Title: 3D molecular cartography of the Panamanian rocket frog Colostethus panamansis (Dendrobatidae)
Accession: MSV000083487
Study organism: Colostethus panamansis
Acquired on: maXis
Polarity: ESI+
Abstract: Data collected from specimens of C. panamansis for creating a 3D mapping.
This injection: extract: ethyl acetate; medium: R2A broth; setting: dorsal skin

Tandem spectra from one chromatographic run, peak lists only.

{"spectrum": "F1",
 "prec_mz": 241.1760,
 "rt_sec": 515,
 "mz": [197.1546, 151.1419, 141.0844, 195.1736, 95.0727, 181.0965, 155.1012, 198.1592, 109.0911, 129.0807, 165.1272, 225.1512, 124.0932, 167.1799],
 "intensity": [100, 38, 17, 7, 7, 7, 6, 6, 5, 5, 5, 4, 3, 3]}

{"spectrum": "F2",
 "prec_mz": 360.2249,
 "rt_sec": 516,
 "mz": [263.1757, 147.1125, 201.1510, 229.1865, 264.1791, 217.1649, 120.0964, 153.1227, 247.1626, 104.0665, 213.1506, 183.1736, 183.1361, 132.1173],
 "intensity": [100, 26, 26, 26, 24, 18, 18, 16, 11, 11, 10, 9, 8, 7]}

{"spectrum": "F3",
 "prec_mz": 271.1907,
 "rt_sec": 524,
 "mz": [112.0902, 174.1348, 128.1232, 225.1924, 113.0968, 112.1299, 118.0711, 133.1071, 146.1381, 186.0944, 184.1345, 195.1630, 226.1918, 254.1332],
 "intensity": [100, 23, 14, 12, 8, 6, 6, 5, 5, 5, 4, 4, 4, 4]}

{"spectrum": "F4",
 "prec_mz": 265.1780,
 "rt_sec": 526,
 "mz": [120.0968, 103.0677, 121.0997, 144.1024, 166.1139, 118.1042, 100.0331, 107.0649, 167.1062, 221.1901, 168.0928, 221.1355, 209.0662, 136.1005],
 "intensity": [100, 14, 12, 5, 3, 3, 3, 2, 2, 2, 2, 2, 2, 2]}

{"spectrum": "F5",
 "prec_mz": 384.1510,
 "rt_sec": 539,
 "mz": [252.1074, 192.0775, 162.0990, 136.0794, 234.0925, 253.1107, 206.0971, 188.0836, 209.1205, 181.1206, 120.0962, 152.0900, 245.1046, 160.0855],
 "intensity": [100, 18, 17, 13, 13, 8, 7, 5, 4, 4, 4, 3, 3, 3]}

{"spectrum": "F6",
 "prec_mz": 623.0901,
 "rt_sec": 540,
 "mz": [540.0778, 478.0537, 558.0933, 394.0242, 476.0566, 456.0491, 414.0316, 416.0264, 229.1853, 541.0839, 331.9985, 289.9851, 352.0096, 282.2151],
 "intensity": [100, 38, 33, 23, 22, 18, 15, 13, 13, 11, 8, 7, 6, 6]}

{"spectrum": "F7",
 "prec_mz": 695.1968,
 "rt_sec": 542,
 "mz": [348.1180, 136.0799, 349.1207, 137.0809, 229.1843, 622.1113, 165.0168, 213.0392, 183.1765, 199.0967, 272.1985, 189.1149, 520.3008, 217.1355],
 "intensity": [100, 56, 17, 5, 4, 4, 4, 3, 3, 3, 3, 2, 2, 2]}

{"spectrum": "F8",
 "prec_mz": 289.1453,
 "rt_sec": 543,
 "mz": [170.1184, 216.1315, 180.1054, 210.1170, 226.1178, 171.1223, 168.1047, 158.0800, 167.0972, 182.1161, 208.1028, 143.1076, 273.1336, 211.1331],
 "intensity": [100, 32, 30, 20, 18, 17, 15, 12, 9, 9, 8, 8, 8, 7]}

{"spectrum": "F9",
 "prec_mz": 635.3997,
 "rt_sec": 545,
 "mz": [314.2126, 217.1482, 315.2158, 296.2014, 294.2207, 211.1705, 419.2863, 195.1424, 391.2828, 348.1172, 183.1746, 427.3130, 136.0849, 218.1493],
 "intensity": [100, 42, 18, 10, 6, 6, 6, 6, 5, 5, 4, 4, 4, 4]}

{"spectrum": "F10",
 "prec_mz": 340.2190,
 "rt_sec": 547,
 "mz": [181.1214, 209.1215, 229.1866, 182.1242, 210.1236, 183.1726, 164.1061, 180.0966, 166.1169, 191.1133, 217.1487, 164.0701, 322.2166, 132.1234],
 "intensity": [100, 35, 14, 11, 7, 3, 2, 2, 2, 2, 2, 2, 2, 2]}

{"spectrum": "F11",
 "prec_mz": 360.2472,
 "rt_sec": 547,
 "mz": [201.1495, 249.1184, 209.0837, 184.1155, 158.1172, 202.1522, 155.1389, 149.0793, 181.1197, 227.0961, 229.1501, 113.0899, 105.0445, 203.1592],
 "intensity": [100, 43, 14, 13, 12, 11, 9, 7, 6, 6, 5, 5, 5, 5]}

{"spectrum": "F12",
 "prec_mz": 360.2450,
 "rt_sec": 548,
 "mz": [201.1508, 249.1188, 209.0809, 158.1156, 181.1245, 167.0666, 231.1049, 211.1725, 126.0705, 139.0618, 188.0933, 267.1312, 159.1346, 155.1383],
 "intensity": [100, 100, 23, 21, 17, 16, 14, 12, 12, 12, 12, 12, 11, 11]}

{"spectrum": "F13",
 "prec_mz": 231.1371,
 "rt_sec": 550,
 "mz": [183.1378, 155.1399, 127.1013, 184.1341, 136.0778, 186.1162, 229.2134, 190.0860, 154.0904, 97.0228, 126.0710, 96.0920, 138.1095, 99.1060],
 "intensity": [100, 58, 23, 20, 12, 12, 12, 11, 11, 11, 10, 10, 10, 9]}

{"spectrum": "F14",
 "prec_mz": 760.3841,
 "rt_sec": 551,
 "mz": [203.1295, 213.1164, 284.1616, 487.2465, 486.2890, 214.1193, 558.2903, 488.2485, 274.1779, 229.1884, 204.1305, 285.1641, 185.1179, 348.1195],
 "intensity": [100, 74, 39, 33, 11, 11, 10, 9, 9, 9, 7, 7, 7, 7]}

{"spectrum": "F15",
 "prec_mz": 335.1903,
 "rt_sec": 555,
 "mz": [142.1051, 192.1269, 238.1393, 152.0911, 144.1246, 120.0969, 317.1869, 162.1154, 153.0909, 290.1898, 289.1976, 208.1225, 203.1082, 147.0944],
 "intensity": [100, 52, 30, 23, 11, 10, 9, 8, 8, 8, 7, 6, 6, 6]}

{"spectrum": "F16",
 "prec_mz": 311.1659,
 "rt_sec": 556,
 "mz": [136.0939, 107.0628, 238.1505, 120.0966, 177.1222, 121.1017, 180.0925, 205.1216, 211.1751, 239.1514, 206.1341, 191.0987, 212.1188, 147.0725],
 "intensity": [100, 69, 53, 33, 24, 21, 18, 18, 16, 13, 13, 12, 12, 12]}

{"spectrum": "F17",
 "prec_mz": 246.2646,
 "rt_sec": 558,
 "mz": [154.0936, 228.2642, 217.1567, 202.2426, 153.0851, 120.0802, 102.1075, 95.0621, 218.1410, 199.1160, 172.1380, 156.1230, 114.1056, 146.0448],
 "intensity": [100, 83, 62, 48, 45, 41, 37, 37, 36, 35, 33, 32, 31, 31]}

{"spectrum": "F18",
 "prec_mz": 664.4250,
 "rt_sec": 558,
 "mz": [244.1600, 169.1548, 147.0956, 229.1825, 348.1150, 136.0806, 245.1576, 661.4425, 622.1046, 322.2177, 662.4326, 183.1718, 349.1179, 229.1333],
 "intensity": [100, 23, 20, 19, 18, 17, 16, 13, 10, 10, 9, 9, 9, 8]}

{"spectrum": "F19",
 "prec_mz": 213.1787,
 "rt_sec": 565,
 "mz": [140.1621, 114.1077, 168.1606, 185.1891, 141.1667, 113.0509, 154.0941, 169.1656, 170.1204, 126.1076, 186.1940, 167.0804, 98.1092, 140.0740],
 "intensity": [100, 28, 26, 22, 13, 11, 11, 8, 7, 6, 5, 5, 5, 4]}

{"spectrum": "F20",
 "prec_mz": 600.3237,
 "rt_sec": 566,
 "mz": [338.1794, 197.1548, 209.1193, 423.2799, 102.0680, 215.1680, 181.1200, 339.1829, 263.1775, 310.1791, 150.0789, 451.2755, 405.2668, 198.1583],
 "intensity": [100, 76, 72, 49, 41, 40, 39, 19, 18, 17, 16, 11, 11, 8]}

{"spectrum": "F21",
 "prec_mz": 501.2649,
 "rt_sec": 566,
 "mz": [197.1551, 259.1268, 241.1141, 148.0777, 130.0646, 225.1546, 243.1181, 198.1592, 102.0671, 120.0940, 354.2123, 195.1016, 213.1209, 129.0803],
 "intensity": [100, 41, 41, 31, 28, 21, 17, 16, 15, 10, 9, 9, 8, 8]}

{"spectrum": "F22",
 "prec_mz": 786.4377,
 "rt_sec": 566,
 "mz": [229.1861, 213.1128, 487.2459, 284.1599, 512.3380, 230.1876, 300.2306, 102.0704, 266.1493, 558.2890, 214.1184, 187.1710, 513.3499, 231.1892],
 "intensity": [100, 48, 27, 19, 15, 11, 9, 7, 7, 7, 7, 6, 6, 5]}

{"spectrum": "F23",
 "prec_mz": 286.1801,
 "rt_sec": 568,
 "mz": [130.0826, 267.1241, 224.1113, 131.0858, 126.0748, 269.1357, 169.0935, 117.0749, 239.1266, 139.0941, 171.0815, 154.1014, 152.0803, 159.1105],
 "intensity": [100, 49, 13, 13, 11, 9, 8, 7, 7, 6, 6, 5, 5, 5]}

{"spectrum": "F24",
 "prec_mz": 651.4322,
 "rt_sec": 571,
 "mz": [427.3126, 211.1728, 322.2192, 330.2478, 280.2410, 428.3236, 308.2373, 183.1736, 409.3070, 195.1395, 277.1055, 504.3843, 429.3130, 281.2438],
 "intensity": [100, 23, 21, 19, 19, 19, 18, 15, 13, 13, 10, 8, 8, 6]}

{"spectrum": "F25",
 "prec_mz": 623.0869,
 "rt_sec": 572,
 "mz": [540.0759, 478.0508, 558.0895, 476.0525, 456.0479, 394.0227, 414.0300, 331.9986, 416.0298, 541.0768, 352.0062, 458.0422, 354.0019, 289.9802],
 "intensity": [100, 43, 36, 22, 20, 20, 15, 12, 12, 11, 8, 7, 7, 7]}

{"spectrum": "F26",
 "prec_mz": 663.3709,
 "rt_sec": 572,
 "mz": [560.3550, 606.3675, 607.3721, 561.3542, 550.2982, 493.2772, 229.1885, 622.1082, 308.1952, 183.1753, 588.3447, 189.1242, 552.3535, 389.2422],
 "intensity": [100, 58, 28, 26, 24, 20, 17, 17, 14, 13, 12, 10, 10, 9]}

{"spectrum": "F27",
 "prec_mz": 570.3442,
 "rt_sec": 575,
 "mz": [263.1732, 360.2388, 361.2426, 136.0794, 264.1760, 308.2026, 126.0709, 195.1357, 183.1392, 225.1546, 362.2422, 97.0408, 166.1076, 211.1402],
 "intensity": [100, 86, 26, 19, 14, 6, 6, 5, 5, 4, 4, 4, 4, 3]}

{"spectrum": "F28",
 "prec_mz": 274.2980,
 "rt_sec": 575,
 "mz": [256.2978, 106.0989, 230.2799, 254.2829, 136.0688, 204.1520, 222.0667, 227.1548, 257.3012, 254.3072, 162.0612, 142.0448, 156.0978, 192.1350],
 "intensity": [100, 23, 16, 11, 11, 10, 9, 8, 8, 7, 7, 7, 7, 7]}

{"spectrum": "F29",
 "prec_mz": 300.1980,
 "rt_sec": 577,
 "mz": [130.0821, 186.1704, 159.1097, 103.0656, 136.0910, 161.1257, 170.0799, 131.0879, 192.1499, 139.9901, 100.0570, 111.0645, 156.0922, 206.1191],
 "intensity": [100, 11, 11, 8, 7, 7, 7, 7, 6, 6, 5, 5, 5, 5]}

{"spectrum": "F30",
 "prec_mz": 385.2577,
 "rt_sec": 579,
 "mz": [140.0886, 239.1098, 129.1198, 176.0986, 209.0749, 120.0935, 324.1544, 141.0854, 153.0892, 204.1306, 253.1140, 220.0858, 155.1122, 238.1532],
 "intensity": [100, 50, 49, 49, 45, 42, 42, 41, 40, 38, 35, 35, 34, 34]}

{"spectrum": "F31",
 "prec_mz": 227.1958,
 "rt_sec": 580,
 "mz": [212.0660, 154.1783, 182.1766, 114.1069, 98.1091, 158.0469, 199.2046, 108.0557, 99.1102, 186.0824, 155.1830, 140.0672, 213.0762, 183.1842],
 "intensity": [100, 78, 54, 48, 32, 31, 14, 9, 9, 8, 7, 7, 7, 7]}

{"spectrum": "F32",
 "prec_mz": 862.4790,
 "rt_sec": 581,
 "mz": [263.1729, 326.2140, 372.2061, 471.2863, 169.1549, 443.2866, 197.1541, 264.1796, 600.3481, 588.3816, 374.2204, 166.1083, 327.2147, 392.2307],
 "intensity": [100, 52, 37, 31, 23, 19, 17, 17, 16, 13, 10, 9, 8, 8]}

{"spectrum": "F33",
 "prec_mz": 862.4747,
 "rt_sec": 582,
 "mz": [263.1747, 326.2132, 372.2037, 169.1554, 471.2862, 197.1572, 600.3486, 443.2838, 264.1760, 374.2184, 588.3763, 373.2035, 209.1145, 298.2133],
 "intensity": [100, 60, 43, 26, 25, 19, 19, 15, 14, 11, 10, 9, 9, 8]}

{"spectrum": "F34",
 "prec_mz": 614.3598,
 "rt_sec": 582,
 "mz": [197.1552, 241.1132, 243.1646, 354.2124, 102.0689, 259.1300, 225.1528, 132.1166, 261.1743, 308.2032, 328.1706, 198.1541, 231.1229, 246.1544],
 "intensity": [100, 76, 69, 57, 43, 31, 27, 19, 19, 16, 16, 12, 12, 11]}

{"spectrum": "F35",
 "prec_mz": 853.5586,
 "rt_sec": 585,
 "mz": [183.1725, 413.2363, 623.3992, 385.2380, 595.4016, 266.1470, 510.3004, 441.3665, 211.1722, 624.4030, 596.4037, 324.2754, 184.1769, 414.2403],
 "intensity": [100, 96, 72, 56, 53, 46, 41, 39, 38, 33, 31, 28, 19, 19]}

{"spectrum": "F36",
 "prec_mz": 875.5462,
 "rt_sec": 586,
 "mz": [776.5092, 136.0807, 574.2036, 328.1424, 535.2408, 605.4000, 629.3931, 583.3394, 197.1581, 240.1269, 112.0722, 534.2766, 429.2172, 219.1658],
 "intensity": [100, 94, 94, 87, 74, 71, 70, 68, 63, 58, 57, 56, 56, 55]}

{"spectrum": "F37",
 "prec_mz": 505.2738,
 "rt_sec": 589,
 "mz": [211.1339, 444.4034, 231.1404, 120.0984, 113.1257, 169.1205, 141.1195, 445.4102, 158.0746, 340.1846, 204.1235, 288.1704, 295.2096, 136.0922],
 "intensity": [100, 45, 27, 18, 17, 17, 11, 11, 11, 11, 10, 10, 10, 10]}

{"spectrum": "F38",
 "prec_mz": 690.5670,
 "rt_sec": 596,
 "mz": [549.5602, 550.5690, 551.5714, 95.0951, 284.1245, 229.1829, 189.1093, 304.1713, 280.2992, 348.1256, 431.2375, 385.1859, 602.2215, 230.1408],
 "intensity": [100, 38, 11, 9, 8, 8, 7, 7, 7, 7, 6, 6, 5, 5]}

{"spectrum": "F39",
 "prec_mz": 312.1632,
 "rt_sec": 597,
 "mz": [295.1465, 156.1031, 188.0927, 296.1513, 266.1709, 267.1567, 206.1232, 298.0836, 146.0816, 223.1167, 194.1194, 168.1060, 180.1036, 95.0862],
 "intensity": [100, 46, 19, 18, 15, 12, 10, 10, 10, 10, 9, 9, 6, 6]}

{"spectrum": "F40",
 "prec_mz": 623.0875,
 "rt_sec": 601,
 "mz": [540.0748, 478.0513, 558.0911, 476.0568, 394.0218, 456.0452, 414.0318, 416.0276, 331.9960, 541.0758, 352.0049, 374.0086, 458.0450, 354.0037],
 "intensity": [100, 38, 35, 28, 27, 26, 17, 14, 13, 11, 10, 9, 9, 7]}

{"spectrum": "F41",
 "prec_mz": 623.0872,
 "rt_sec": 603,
 "mz": [540.0761, 478.0503, 558.0884, 394.0200, 476.0551, 456.0490, 331.9961, 414.0305, 416.0272, 541.0784, 289.9804, 352.0070, 458.0450, 291.9793],
 "intensity": [100, 45, 39, 27, 27, 22, 18, 16, 14, 11, 10, 9, 6, 5]}

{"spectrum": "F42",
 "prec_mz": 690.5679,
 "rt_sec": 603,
 "mz": [549.5589, 550.5618, 551.5664, 237.2499, 164.9405, 311.2969, 282.3174, 323.1719, 219.2354, 330.1085, 250.1430, 552.5889, 240.2687, 136.0775],
 "intensity": [100, 44, 11, 9, 6, 6, 6, 5, 5, 5, 5, 5, 5, 4]}

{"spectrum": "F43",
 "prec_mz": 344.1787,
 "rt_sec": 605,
 "mz": [240.2624, 211.1366, 141.1208, 241.2669, 186.1004, 113.1215, 212.1378, 183.1980, 104.0729, 126.0677, 123.0938, 120.0860, 180.0850, 170.0364],
 "intensity": [100, 26, 24, 18, 10, 10, 6, 6, 5, 5, 4, 4, 4, 4]}

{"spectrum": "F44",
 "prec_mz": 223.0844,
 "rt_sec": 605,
 "mz": [207.0599, 191.0302, 162.0759, 179.1583, 209.0432, 169.0531, 179.1381, 165.1921, 181.1754, 121.0444, 177.1055, 120.0604, 122.0785, 178.1320],
 "intensity": [100, 84, 59, 54, 54, 40, 40, 40, 38, 38, 36, 34, 34, 34]}

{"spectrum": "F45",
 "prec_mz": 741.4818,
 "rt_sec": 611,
 "mz": [380.2077, 283.1446, 255.1460, 493.3066, 284.1475, 417.1954, 381.2142, 494.3040, 256.1496, 245.1264, 739.4541, 313.2051, 209.1412, 382.2216],
 "intensity": [100, 97, 74, 28, 22, 21, 17, 15, 13, 12, 10, 9, 9, 8]}

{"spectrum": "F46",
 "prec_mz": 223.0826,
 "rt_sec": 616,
 "mz": [207.0558, 191.0254, 209.0382, 198.9787, 221.1930, 192.0255, 138.0945, 145.0830, 208.0588, 150.0764, 150.0975, 193.0073, 181.1132, 165.0309],
 "intensity": [100, 41, 41, 25, 24, 22, 17, 17, 17, 16, 16, 16, 15, 15]}

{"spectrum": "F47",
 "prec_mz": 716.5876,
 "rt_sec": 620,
 "mz": [575.5800, 577.6021, 576.5707, 578.5967, 239.1327, 245.2037, 388.2311, 229.1444, 237.2546, 674.4442, 645.2576, 102.0685, 265.3062, 422.2315],
 "intensity": [100, 34, 28, 12, 11, 11, 11, 11, 10, 10, 10, 10, 9, 9]}

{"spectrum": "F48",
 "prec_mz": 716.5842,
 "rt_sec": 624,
 "mz": [575.5729, 577.5878, 576.5798, 137.1545, 415.2439, 109.1133, 111.0981, 164.0250, 311.2943, 578.6002, 126.0721, 410.2166, 462.2333, 149.1537],
 "intensity": [100, 38, 35, 13, 10, 10, 8, 8, 7, 7, 6, 6, 6, 6]}

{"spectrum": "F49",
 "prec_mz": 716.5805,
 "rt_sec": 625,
 "mz": [575.5724, 577.5906, 576.5773, 578.5948, 237.2570, 239.2632, 265.2861, 190.1399, 245.1646, 335.2598, 280.1077, 379.2556, 339.3389, 575.5096],
 "intensity": [100, 49, 43, 18, 12, 12, 10, 9, 8, 8, 8, 8, 7, 7]}

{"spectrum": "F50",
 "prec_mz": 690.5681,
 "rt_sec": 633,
 "mz": [549.5566, 550.5601, 551.5627, 239.2660, 237.2497, 280.2964, 219.2398, 121.1183, 311.2988, 135.1358, 313.3193, 552.5617, 547.5403, 109.1165],
 "intensity": [100, 46, 17, 7, 7, 4, 4, 4, 4, 4, 3, 3, 2, 2]}

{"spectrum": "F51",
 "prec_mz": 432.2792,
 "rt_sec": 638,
 "mz": [119.0994, 135.0951, 137.0858, 107.0993, 389.2353, 429.3329, 390.2205, 109.0567, 222.1796, 103.1341, 221.1908, 249.1930, 253.0851, 229.1226],
 "intensity": [100, 65, 22, 21, 18, 16, 14, 14, 13, 12, 12, 12, 11, 11]}

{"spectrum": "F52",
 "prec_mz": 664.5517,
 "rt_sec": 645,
 "mz": [523.5381, 524.5385, 622.1174, 239.2643, 231.1403, 525.5429, 209.1444, 95.0937, 521.5455, 199.0833, 211.2267, 349.2474, 109.1183, 285.2729],
 "intensity": [100, 41, 13, 13, 11, 10, 7, 7, 6, 5, 5, 5, 5, 5]}

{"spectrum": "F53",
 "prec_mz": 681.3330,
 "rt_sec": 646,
 "mz": [591.3609, 679.5577, 437.2471, 678.5205, 150.0680, 444.2278, 538.5466, 537.5444, 592.3783, 538.5839, 279.1604, 242.1561, 677.5343, 309.1811],
 "intensity": [100, 84, 53, 49, 44, 44, 44, 40, 39, 35, 34, 31, 31, 31]}

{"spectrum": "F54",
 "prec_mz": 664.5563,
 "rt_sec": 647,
 "mz": [523.5411, 524.5490, 211.2399, 254.2708, 622.1442, 319.2650, 521.5095, 95.0994, 285.2654, 123.1342, 239.2631, 367.2569, 386.9381, 525.5466],
 "intensity": [100, 47, 16, 13, 12, 9, 9, 8, 8, 8, 7, 6, 6, 6]}

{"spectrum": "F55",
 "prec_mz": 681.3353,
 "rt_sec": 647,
 "mz": [315.1729, 337.2726, 591.3473, 125.0811, 679.5477, 635.3452, 537.5632, 635.4182, 381.2436, 210.1042, 435.2542, 626.0342, 537.5289, 592.3734],
 "intensity": [100, 98, 87, 75, 70, 65, 61, 61, 53, 53, 49, 49, 48, 47]}

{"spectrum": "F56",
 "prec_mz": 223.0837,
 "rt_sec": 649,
 "mz": [191.0309, 210.0494, 204.0495, 96.9513, 133.0537, 134.0230, 169.0602, 105.0488, 129.0628],
 "intensity": [100, 51, 48, 48, 41, 39, 36, 35, 33]}

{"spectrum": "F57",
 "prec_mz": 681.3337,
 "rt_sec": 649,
 "mz": [537.5554, 538.5485, 591.3428, 335.2503, 254.1857, 454.2164, 635.3450, 239.1317, 315.1805, 264.0995, 367.2707, 159.1028, 297.1000, 567.3187],
 "intensity": [100, 49, 44, 38, 36, 35, 34, 33, 33, 32, 32, 30, 30, 30]}

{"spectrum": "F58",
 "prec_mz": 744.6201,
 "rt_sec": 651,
 "mz": [603.6083, 604.6154, 308.3282, 213.1185, 483.2301, 337.2805, 245.1072, 155.0306, 369.2610, 355.1298, 136.0901, 487.2180, 333.1963, 207.1553],
 "intensity": [100, 40, 13, 10, 10, 9, 9, 9, 9, 8, 8, 8, 8, 8]}

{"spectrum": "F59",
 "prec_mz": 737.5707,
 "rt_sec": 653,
 "mz": [597.5657, 734.5958, 735.5764, 120.9731, 423.2845, 442.3119, 164.0294, 136.0970, 697.5798, 343.2592, 438.2850, 447.3062, 423.0572, 576.5743],
 "intensity": [100, 72, 68, 65, 58, 49, 49, 48, 42, 39, 39, 38, 37, 36]}

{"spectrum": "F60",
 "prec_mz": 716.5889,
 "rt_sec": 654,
 "mz": [575.5770, 577.5911, 576.5832, 578.6022, 237.2483, 265.2909, 164.0265, 280.2963, 135.1346, 122.1174, 244.1370, 238.2511, 266.2869, 360.1609],
 "intensity": [100, 68, 52, 20, 17, 16, 9, 5, 5, 5, 5, 4, 4, 4]}

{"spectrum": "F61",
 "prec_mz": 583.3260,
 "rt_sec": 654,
 "mz": [245.1250, 558.0926, 197.1551, 294.2946, 209.1096, 125.0360, 228.1646, 103.1344, 520.0942, 145.0743, 233.1267, 307.2279, 537.3270, 112.0944],
 "intensity": [100, 100, 79, 68, 60, 59, 55, 55, 55, 54, 53, 53, 53, 52]}

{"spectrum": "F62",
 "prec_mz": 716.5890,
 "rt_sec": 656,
 "mz": [575.5745, 577.5946, 576.5829, 578.5978, 280.3008, 237.2488, 308.3417, 95.0955, 265.2879, 572.5491, 135.1296, 109.1142, 121.1123, 550.5607],
 "intensity": [100, 88, 34, 21, 17, 14, 12, 12, 9, 9, 8, 6, 6, 6]}

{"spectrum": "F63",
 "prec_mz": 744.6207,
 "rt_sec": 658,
 "mz": [603.6124, 604.6151, 741.3992, 265.2909, 277.1725, 266.2945, 121.0799, 700.5972, 357.2130, 471.2578, 245.1111, 134.1121, 341.1743, 185.1875],
 "intensity": [100, 49, 18, 13, 13, 12, 11, 9, 9, 9, 9, 8, 8, 8]}

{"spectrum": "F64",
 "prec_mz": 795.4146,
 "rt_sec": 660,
 "mz": [510.2034, 705.4443, 189.1062, 173.0987, 423.2374, 395.2396, 193.1623, 338.1408, 659.4470, 734.5587, 201.1486, 287.1810, 477.2495, 749.4222],
 "intensity": [100, 97, 91, 83, 76, 73, 72, 69, 67, 67, 66, 66, 65, 65]}

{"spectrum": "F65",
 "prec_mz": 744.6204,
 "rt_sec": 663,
 "mz": [603.6096, 604.6188, 247.2732, 741.3823, 308.3312, 442.2461, 265.2895, 605.6083, 245.1206, 296.2747, 149.1476, 243.1074, 95.0997, 600.5779],
 "intensity": [100, 36, 10, 9, 8, 8, 8, 7, 6, 6, 6, 6, 6, 6]}

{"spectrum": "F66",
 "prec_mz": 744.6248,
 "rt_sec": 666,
 "mz": [603.6076, 604.6168, 265.2887, 605.6340, 605.6062, 195.0963, 340.3394, 95.0958, 403.2994, 412.2118, 500.6640, 231.1479, 351.2877, 389.2222],
 "intensity": [100, 38, 26, 11, 8, 7, 6, 6, 6, 5, 5, 5, 5, 5]}

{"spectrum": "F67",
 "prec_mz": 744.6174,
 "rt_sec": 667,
 "mz": [603.6135, 604.6111, 605.6135, 308.3304, 339.3326, 265.2823, 131.0523, 309.3401, 164.0283, 369.1534, 433.3227, 431.3269, 247.0549, 126.0865],
 "intensity": [100, 34, 16, 15, 14, 11, 10, 9, 8, 8, 8, 7, 7, 7]}

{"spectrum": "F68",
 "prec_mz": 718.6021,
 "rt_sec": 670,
 "mz": [577.5898, 575.5757, 578.5924, 576.5792, 265.2919, 135.1337, 97.1134, 149.1492, 579.6035, 280.2977, 95.0963, 311.2950, 339.3364, 308.3333],
 "intensity": [100, 85, 38, 37, 9, 7, 7, 6, 6, 6, 6, 5, 5, 4]}

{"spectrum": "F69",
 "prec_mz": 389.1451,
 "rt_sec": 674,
 "mz": [225.0714, 223.0925, 299.1058, 226.0709, 224.0970, 300.0975, 227.0467, 167.0772, 283.0726, 228.0560, 207.0645, 281.0929, 284.0683, 149.0526],
 "intensity": [100, 50, 28, 15, 14, 11, 11, 9, 8, 8, 7, 6, 6, 5]}

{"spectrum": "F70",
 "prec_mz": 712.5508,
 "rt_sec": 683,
 "mz": [575.5742, 164.0269, 571.5455, 549.5513, 550.5554, 669.5311, 237.2501, 120.9788, 111.1276, 569.5190, 572.5292, 121.1159, 413.2559, 280.2940],
 "intensity": [100, 59, 43, 34, 24, 24, 21, 19, 15, 11, 10, 9, 8, 8]}

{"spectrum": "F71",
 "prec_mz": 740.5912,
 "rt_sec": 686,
 "mz": [603.6049, 164.0281, 599.5765, 738.6042, 339.3319, 577.5921, 600.5798, 120.9864, 111.0918, 597.5557, 604.6160, 443.2921, 578.5875, 697.5682],
 "intensity": [100, 52, 18, 13, 12, 12, 11, 10, 9, 9, 9, 9, 8, 8]}

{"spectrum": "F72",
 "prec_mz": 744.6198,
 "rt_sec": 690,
 "mz": [603.6102, 604.6130, 605.6140, 265.2872, 121.1135, 308.3400, 339.3227, 97.1122, 164.0289, 123.1335, 167.0995, 266.2831, 149.1466, 111.1285],
 "intensity": [100, 47, 15, 10, 7, 7, 7, 5, 4, 4, 4, 4, 3, 3]}

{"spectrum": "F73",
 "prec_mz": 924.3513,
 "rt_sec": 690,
 "mz": [355.1133, 371.1487, 356.1205, 429.1421, 359.0745, 357.1116, 299.0996, 223.0928, 225.0723, 285.0455, 360.0768, 430.1342, 373.1338, 239.1258],
 "intensity": [100, 87, 51, 43, 40, 38, 37, 28, 19, 19, 18, 18, 17, 15]}

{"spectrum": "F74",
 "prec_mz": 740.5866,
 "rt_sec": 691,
 "mz": [603.6153, 164.0292, 599.5749, 697.5673, 738.5983, 575.5817, 120.9804, 577.5992, 600.5818, 109.1114, 604.6264, 698.5593, 211.1031, 604.5993],
 "intensity": [100, 46, 29, 22, 19, 14, 13, 12, 11, 11, 9, 9, 9, 8]}

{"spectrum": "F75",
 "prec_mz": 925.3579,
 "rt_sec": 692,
 "mz": [355.1151, 359.0707, 429.1396, 371.1515, 356.1201, 357.1122, 372.1493, 299.0999, 223.0933, 430.1418, 445.1802, 373.1353, 431.1342, 167.0740],
 "intensity": [100, 49, 33, 33, 31, 24, 23, 21, 21, 18, 17, 17, 15, 12]}

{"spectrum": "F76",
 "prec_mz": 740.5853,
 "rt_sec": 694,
 "mz": [603.6120, 577.5838, 599.5672, 164.0292, 738.5915, 697.5630, 265.2836, 600.5677, 597.5535, 575.5786, 736.5590, 111.1351, 441.2791, 120.9841],
 "intensity": [100, 33, 32, 32, 18, 17, 16, 12, 12, 10, 10, 10, 10, 10]}

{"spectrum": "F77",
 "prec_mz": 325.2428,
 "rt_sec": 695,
 "mz": [153.1041, 191.1718, 151.0977, 112.0866, 118.1101, 310.3389, 179.1637, 166.0337, 235.1595, 270.1843, 119.1005, 262.0121, 109.0776, 185.0931],
 "intensity": [100, 97, 97, 94, 91, 88, 86, 83, 82, 82, 81, 80, 75, 75]}

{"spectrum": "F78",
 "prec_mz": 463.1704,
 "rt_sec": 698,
 "mz": [225.0697, 299.0975, 223.0897, 281.0865, 285.0409, 300.1017, 224.0911, 226.0693, 227.0468, 207.0569, 167.0740, 301.0965, 211.0521, 355.1087],
 "intensity": [100, 93, 36, 25, 19, 18, 14, 14, 13, 13, 10, 10, 8, 7]}

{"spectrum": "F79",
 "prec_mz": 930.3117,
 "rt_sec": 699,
 "mz": [355.1148, 356.1125, 357.1125, 299.0984, 359.0715, 371.1504, 358.1141, 361.0762, 431.1397, 373.1448, 301.0980, 429.1448, 223.0882, 360.0726],
 "intensity": [100, 89, 84, 57, 57, 49, 45, 45, 44, 41, 41, 41, 38, 34]}

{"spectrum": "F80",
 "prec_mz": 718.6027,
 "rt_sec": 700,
 "mz": [577.5881, 578.5938, 575.5732, 576.5791, 265.2831, 579.5951, 308.3292, 95.0985, 239.2681, 109.1125, 97.1101, 123.1315, 339.3389, 237.2502],
 "intensity": [100, 43, 41, 21, 11, 9, 8, 5, 5, 4, 3, 3, 3, 2]}

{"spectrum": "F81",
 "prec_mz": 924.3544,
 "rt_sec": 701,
 "mz": [355.1141, 371.1466, 359.0726, 299.0986, 429.1413, 356.1155, 223.0910, 357.1137, 285.0456, 372.1443, 373.1376, 445.1740, 430.1425, 360.0714],
 "intensity": [100, 44, 39, 36, 34, 31, 19, 17, 14, 13, 13, 12, 12, 10]}

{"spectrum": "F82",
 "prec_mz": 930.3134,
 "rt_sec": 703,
 "mz": [355.1140, 357.1112, 356.1166, 299.1006, 359.0736, 358.1132, 361.0733, 360.0781, 301.0986, 373.1469, 223.0906, 371.1479, 431.1423, 300.0997],
 "intensity": [100, 71, 62, 43, 35, 35, 35, 34, 34, 34, 30, 29, 27, 22]}

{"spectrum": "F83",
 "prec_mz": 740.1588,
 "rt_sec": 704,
 "mz": [603.6066, 164.0272, 577.5876, 599.5754, 242.1663, 120.9828, 578.5978, 697.5605, 202.1019, 597.5579, 738.6052, 575.5676, 600.5783, 737.5938],
 "intensity": [100, 76, 34, 27, 26, 25, 18, 16, 16, 16, 15, 13, 13, 11]}

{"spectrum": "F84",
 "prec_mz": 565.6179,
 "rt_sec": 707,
 "mz": [310.3451, 282.3123, 311.3528, 309.3601, 281.3245, 299.3379, 283.3142, 327.3757, 562.4611, 284.3276, 159.1149, 328.3796, 233.1532, 312.3610],
 "intensity": [100, 97, 24, 19, 18, 16, 15, 13, 7, 6, 6, 5, 5, 5]}

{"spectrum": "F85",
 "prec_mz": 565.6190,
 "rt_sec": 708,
 "mz": [310.3481, 282.3143, 281.3244, 327.3737, 299.3407, 309.3668, 311.3528, 283.3131, 328.3810, 346.1806, 183.1149, 267.2978, 518.4404, 521.2675],
 "intensity": [100, 100, 19, 18, 17, 16, 15, 9, 5, 4, 4, 4, 4, 4]}

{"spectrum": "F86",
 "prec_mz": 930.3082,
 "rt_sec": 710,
 "mz": [357.1116, 355.1144, 356.1159, 223.0901, 359.0730, 358.1114, 360.0722, 373.1474, 299.0977, 361.0729, 431.1389, 371.1459, 372.1464, 430.1423],
 "intensity": [100, 94, 65, 41, 37, 37, 34, 34, 33, 32, 31, 29, 25, 24]}

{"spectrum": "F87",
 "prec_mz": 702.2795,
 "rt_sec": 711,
 "mz": [355.1117, 223.0924, 299.0994, 359.0777, 285.0432, 563.5770, 357.1106, 267.0276, 429.1406, 226.0709, 300.1066, 225.0683, 373.1376, 356.1212],
 "intensity": [100, 72, 49, 47, 44, 30, 29, 27, 23, 22, 21, 20, 19, 18]}

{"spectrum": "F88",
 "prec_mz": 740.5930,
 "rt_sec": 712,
 "mz": [603.6116, 164.0289, 120.9804, 599.5723, 577.5831, 695.5281, 600.5786, 265.2853, 738.5921, 697.5749, 597.5542, 578.5904, 575.5701, 576.5818],
 "intensity": [100, 84, 50, 41, 34, 25, 23, 23, 23, 22, 22, 21, 19, 16]}

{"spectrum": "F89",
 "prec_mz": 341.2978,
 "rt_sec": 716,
 "mz": [294.2054, 225.0980, 153.0463, 229.1566, 151.0595, 111.0512, 267.0667, 135.1385, 197.1354, 155.1002, 179.0949, 192.0814, 134.0855, 281.2154],
 "intensity": [100, 95, 90, 88, 87, 86, 75, 75, 74, 72, 70, 68, 67, 64]}

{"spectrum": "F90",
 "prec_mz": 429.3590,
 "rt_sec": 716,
 "mz": [387.2393, 123.1323, 137.0858, 249.1936, 124.1030, 165.1040, 255.1814, 427.4431, 179.1246, 319.3479, 320.1786, 326.2557, 152.0716, 179.0923],
 "intensity": [100, 61, 57, 50, 44, 35, 35, 34, 34, 32, 32, 29, 28, 28]}

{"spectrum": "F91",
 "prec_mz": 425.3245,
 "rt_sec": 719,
 "mz": [333.1677, 171.0397, 361.2044, 279.1672, 112.0700, 267.1574, 423.1677, 123.0952, 239.1261, 323.2258, 363.1958, 121.0623, 195.1257, 320.1540],
 "intensity": [100, 67, 60, 55, 51, 51, 49, 49, 46, 46, 44, 43, 43, 43]}
